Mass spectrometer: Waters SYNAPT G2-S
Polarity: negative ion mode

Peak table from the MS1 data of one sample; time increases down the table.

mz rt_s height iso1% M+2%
160.841 33 1.0e4 - -
162.839 33 8.4e3 - -
254.899 34 4.9e3 - -
252.902 34 4.3e3 - -
148.949 35 1.8e4 14 46
490.893 35 9.7e3 - -
289.949 35 9.5e3 31 35
492.891 35 9.1e3 46 26
376.912 35 7.5e3 42 85
266.926 35 6.2e3 - -
586.906 35 5.3e3 - -
491.894 35 5.2e3 - -
234.935 35 4.5e3 - -
506.874 35 3.5e3 - -
288.937 36 2.5e4 - -
402.918 36 2.1e4 33 38
472.926 36 1.7e4 - -
516.899 36 1.7e4 51 56
426.921 36 1.4e4 - -
474.925 36 1.3e4 - -
614.903 36 1.3e4 - -
616.902 36 1.3e4 - -
473.928 36 1.1e4 - -
428.920 36 9.9e3 41 -
358.945 36 8.8e3 - -
174.956 36 7.2e3 - -
390.938 36 6.1e3 - -
588.907 36 6.0e3 - -
540.910 36 5.5e3 - -
630.880 36 5.3e3 66 -
360.943 36 5.2e3 30 -
380.927 36 4.9e3 - -
359.947 36 4.2e3 - -
175.968 36 4.1e3 - -
541.913 36 4.0e3 - -
290.935 36 3.7e3 - -
476.924 36 3.7e3 25 -
236.932 36 3.4e3 - -
160.976 37 2.3e4 - -
130.983 37 1.3e4 - -
